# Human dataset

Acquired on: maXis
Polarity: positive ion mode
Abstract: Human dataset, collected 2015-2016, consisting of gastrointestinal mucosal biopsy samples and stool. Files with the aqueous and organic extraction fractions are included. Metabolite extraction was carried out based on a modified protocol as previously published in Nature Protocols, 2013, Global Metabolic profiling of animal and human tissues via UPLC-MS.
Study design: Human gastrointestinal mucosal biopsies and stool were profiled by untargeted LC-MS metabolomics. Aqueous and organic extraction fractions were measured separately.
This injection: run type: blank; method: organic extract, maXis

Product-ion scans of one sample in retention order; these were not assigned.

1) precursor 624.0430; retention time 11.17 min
331.9588: 28 / 351.9663: 20 / 393.9756: 38 / 413.9838: 31 / 415.9776: 21 / 455.9955: 38 / 476.0013: 34 / 477.9956: 74 / 540.0150: 138 / 541.0181: 27 / 558.0245: 48 / 622.0392: 999 / 624.0414: 21

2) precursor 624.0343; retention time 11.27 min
331.9517: 21 / 393.9665: 51 / 413.9760: 30 / 415.9729: 22 / 455.9868: 34 / 475.9917: 30 / 477.9874: 55 / 540.0054: 132 / 541.0087: 23 / 558.0149: 39 / 622.0287: 999 / 624.0361: 24

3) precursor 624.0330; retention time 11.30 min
351.9598: 24 / 393.9703: 38 / 413.9754: 34 / 415.9698: 32 / 455.9875: 45 / 475.9928: 36 / 477.9880: 65 / 540.0048: 143 / 541.0101: 20 / 558.0171: 52 / 622.0283: 999 / 624.0321: 33

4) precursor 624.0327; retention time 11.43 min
331.9544: 21 / 393.9700: 53 / 413.9769: 31 / 415.9706: 27 / 455.9887: 33 / 475.9920: 45 / 477.9895: 68 / 540.0059: 169 / 541.0106: 28 / 558.0142: 44 / 622.0292: 999 / 624.0344: 33

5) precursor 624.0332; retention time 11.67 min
331.9522: 27 / 393.9697: 36 / 413.9759: 31 / 415.9734: 25 / 455.9854: 25 / 475.9947: 32 / 477.9883: 55 / 540.0055: 133 / 558.0147: 51 / 622.0288: 999 / 624.0343: 30

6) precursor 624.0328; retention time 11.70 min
331.9525: 27 / 351.9588: 22 / 393.9688: 40 / 415.9731: 25 / 455.9854: 33 / 475.9931: 40 / 477.9879: 70 / 540.0042: 134 / 541.0074: 23 / 558.0174: 47 / 622.0288: 999 / 624.0294: 25

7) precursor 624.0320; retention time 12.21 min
393.9698: 30 / 413.9762: 22 / 415.9707: 25 / 455.9856: 28 / 475.9909: 27 / 477.9879: 54 / 540.0046: 118 / 541.0064: 21 / 558.0150: 45 / 622.0289: 999 / 624.0315: 22

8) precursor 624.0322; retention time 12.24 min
331.9523: 21 / 393.9694: 41 / 413.9750: 21 / 455.9850: 27 / 475.9919: 33 / 477.9874: 54 / 540.0046: 114 / 558.0140: 40 / 622.0286: 999 / 624.0323: 25

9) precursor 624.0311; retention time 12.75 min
331.9525: 20 / 393.9689: 32 / 413.9754: 23 / 455.9863: 25 / 475.9918: 27 / 477.9879: 51 / 540.0043: 124 / 558.0153: 38 / 622.0287: 999 / 624.0314: 23

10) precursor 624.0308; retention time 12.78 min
393.9696: 29 / 415.9710: 21 / 455.9855: 28 / 475.9911: 26 / 477.9872: 44 / 540.0047: 119 / 558.0144: 35 / 622.0285: 999 / 624.0322: 21

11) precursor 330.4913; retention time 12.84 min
70.0852: 119 / 128.8697: 169 / 148.0842: 117 / 171.8628: 195 / 172.8607: 507 / 173.8691: 167 / 180.8889: 119 / 189.8763: 119 / 190.8717: 999 / 191.8770: 183 / 200.8686: 174 / 201.8769: 186 / 202.8715: 349 / 204.8754: 126 / 208.8832: 751 / 218.8656: 271 / 226.8918: 556 / 227.8989: 247 / 236.8828: 186 / 246.8611: 326 / 264.8707: 195 / 282.8805: 290

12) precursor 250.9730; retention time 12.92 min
92.0936: 71 / 99.9916: 75 / 111.9654: 75 / 113.9648: 127 / 114.9619: 70 / 115.9590: 999 / 116.9627: 137 / 130.9595: 70 / 131.9793: 97 / 133.9699: 347 / 150.9474: 93 / 162.9024: 71 / 164.9332: 75 / 165.0328: 82 / 166.0968: 100 / 166.9767: 76 / 167.9181: 77 / 170.9566: 73 / 185.9267: 70 / 196.9194: 71 / 204.0029: 73 / 217.0491: 73

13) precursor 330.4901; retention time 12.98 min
118.9944: 130 / 121.1333: 99 / 146.9953: 109 / 172.8604: 395 / 177.0412: 99 / 189.8791: 187 / 190.8722: 999 / 191.8701: 142 / 194.9829: 100 / 196.8871: 116 / 198.8904: 105 / 200.8644: 177 / 201.8634: 224 / 208.8828: 422 / 218.8675: 191 / 226.8911: 470 / 236.8749: 163 / 246.8610: 402 / 254.8846: 139 / 283.8837: 105 / 290.9197: 113 / 313.2021: 113

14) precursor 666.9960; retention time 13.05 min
170.9765: 46 / 285.9471: 44 / 312.9348: 43 / 325.9512: 48 / 331.9538: 44 / 334.9411: 49 / 336.9522: 43 / 346.2246: 48 / 356.9549: 49 / 415.9741: 43 / 470.1293: 46 / 477.9875: 63 / 539.9924: 102 / 549.8502: 49 / 558.0121: 80 / 573.3215: 51 / 577.7803: 51 / 582.0190: 44 / 602.0176: 103 / 622.0272: 999 / 623.0350: 159 / 625.0164: 45

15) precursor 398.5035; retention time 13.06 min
115.9593: 999 / 133.9700: 228 / 143.9840: 118 / 167.9413: 108 / 220.8631: 153 / 229.9227: 165 / 245.9369: 85 / 246.9223: 111 / 247.9327: 174 / 252.9290: 91 / 254.9251: 134 / 267.9390: 121 / 271.9342: 106 / 287.9447: 145 / 309.9456: 108 / 309.9824: 90 / 311.9529: 152 / 329.9594: 85 / 333.9483: 100 / 371.9604: 120 / 373.9606: 169 / 393.9685: 156

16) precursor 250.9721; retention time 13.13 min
99.9912: 82 / 104.0608: 68 / 113.9635: 100 / 115.9594: 999 / 117.9576: 57 / 118.9207: 88 / 131.9759: 81 / 132.9186: 86 / 133.9716: 266 / 150.9352: 99 / 151.8671: 57 / 152.1048: 93 / 162.8999: 79 / 167.9117: 64 / 177.9057: 82 / 184.9348: 73 / 200.8947: 60 / 203.9405: 175 / 205.0235: 104 / 208.9117: 93 / 227.9627: 68 / 241.8319: 64

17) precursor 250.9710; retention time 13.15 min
99.9880: 82 / 113.9661: 66 / 114.9607: 93 / 115.9597: 999 / 117.9592: 86 / 128.9497: 57 / 133.9707: 223 / 134.9696: 61 / 136.8988: 61 / 151.9038: 70 / 151.9798: 80 / 152.9484: 84 / 159.0063: 62 / 163.0141: 74 / 168.9268: 120 / 177.9096: 66 / 180.9157: 61 / 185.0592: 65 / 188.9435: 72 / 203.9405: 70 / 240.0116: 55 / 248.9060: 64

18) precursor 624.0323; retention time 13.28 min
393.9691: 33 / 413.9750: 20 / 455.9857: 23 / 475.9927: 22 / 477.9878: 55 / 540.0046: 125 / 558.0157: 43 / 622.0284: 999 / 624.0322: 23

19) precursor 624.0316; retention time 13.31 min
331.9516: 20 / 393.9691: 33 / 455.9861: 31 / 475.9903: 26 / 477.9877: 56 / 540.0051: 123 / 541.0065: 20 / 558.0146: 43 / 622.0287: 999 / 624.0320: 27

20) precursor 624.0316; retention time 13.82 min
393.9693: 30 / 413.9749: 22 / 455.9865: 29 / 475.9929: 34 / 477.9879: 52 / 540.0047: 125 / 558.0156: 47 / 622.0289: 999 / 624.0307: 27

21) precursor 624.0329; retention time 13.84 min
331.9529: 20 / 393.9690: 30 / 413.9751: 21 / 415.9717: 27 / 455.9853: 27 / 475.9904: 34 / 477.9878: 54 / 540.0045: 114 / 558.0134: 44 / 622.0288: 999 / 624.0311: 26

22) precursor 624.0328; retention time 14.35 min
331.9527: 23 / 393.9695: 51 / 415.9714: 27 / 455.9861: 36 / 475.9941: 40 / 477.9879: 66 / 540.0049: 144 / 558.0164: 45 / 622.0289: 999 / 624.0330: 35

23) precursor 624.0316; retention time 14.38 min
331.9535: 23 / 393.9696: 39 / 413.9748: 34 / 475.9907: 39 / 477.9879: 46 / 540.0033: 147 / 558.0157: 51 / 622.0286: 999 / 624.0312: 31

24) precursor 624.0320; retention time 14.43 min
393.9692: 31 / 413.9766: 20 / 455.9849: 40 / 475.9935: 25 / 477.9887: 51 / 540.0052: 128 / 558.0189: 36 / 622.0290: 999

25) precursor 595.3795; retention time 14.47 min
185.8877: 88 / 193.9602: 60 / 194.9498: 74 / 247.2062: 62 / 271.9190: 64 / 273.1364: 72 / 278.2222: 56 / 283.2346: 57 / 288.0723: 56 / 290.8454: 67 / 301.1242: 62 / 315.1579: 68 / 316.3093: 61 / 321.2527: 82 / 335.1379: 56 / 353.9123: 68 / 391.8894: 62 / 401.7448: 62 / 406.7003: 58 / 492.9498: 60 / 495.8448: 58 / 595.3808: 999

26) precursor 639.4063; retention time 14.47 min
166.0842: 109 / 170.0915: 110 / 180.0079: 90 / 181.9386: 102 / 244.1250: 93 / 258.8539: 163 / 277.2119: 98 / 279.0883: 119 / 317.2114: 109 / 325.2118: 97 / 327.2242: 175 / 335.1257: 90 / 336.1343: 90 / 341.2021: 100 / 403.0806: 103 / 404.9344: 122 / 418.9007: 127 / 455.9891: 112 / 477.3419: 92 / 532.9786: 100 / 553.2935: 95 / 639.4020: 999

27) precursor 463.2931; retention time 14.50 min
121.0241: 81 / 149.0509: 87 / 161.0883: 81 / 167.1409: 81 / 170.9893: 131 / 185.0831: 91 / 226.0482: 85 / 231.0485: 96 / 236.9931: 82 / 268.9657: 97 / 275.1392: 96 / 294.3151: 114 / 307.1860: 117 / 320.7915: 88 / 336.0424: 107 / 345.2306: 85 / 377.1805: 117 / 380.7133: 97 / 403.2771: 91 / 419.2229: 100 / 461.4218: 88 / 463.2920: 999

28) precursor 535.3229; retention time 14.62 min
113.0556: 51 / 163.0244: 41 / 184.8981: 45 / 191.0094: 48 / 220.9912: 41 / 267.8177: 53 / 272.1203: 40 / 277.9836: 46 / 283.7935: 42 / 298.8972: 50 / 309.2014: 45 / 327.0614: 42 / 339.0173: 56 / 351.2473: 41 / 368.1886: 48 / 384.7604: 48 / 385.0451: 42 / 391.0438: 44 / 476.8730: 51 / 493.8638: 42 / 532.4097: 57 / 535.3221: 999

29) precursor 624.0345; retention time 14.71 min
331.9538: 24 / 393.9710: 33 / 413.9793: 21 / 415.9721: 21 / 455.9881: 29 / 475.9936: 36 / 477.9904: 48 / 540.0070: 139 / 558.0176: 33 / 622.0311: 999 / 624.0362: 28

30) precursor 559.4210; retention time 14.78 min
83.9945: 41 / 150.1465: 41 / 157.1011: 47 / 176.9900: 43 / 211.0258: 40 / 214.0512: 44 / 256.9313: 67 / 276.2422: 41 / 281.1534: 43 / 301.1413: 50 / 325.2729: 41 / 327.9708: 52 / 333.8285: 46 / 344.0603: 53 / 354.1884: 48 / 379.2741: 45 / 407.8793: 48 / 425.3079: 46 / 471.2897: 43 / 544.7310: 49 / 556.2645: 56 / 559.4221: 999
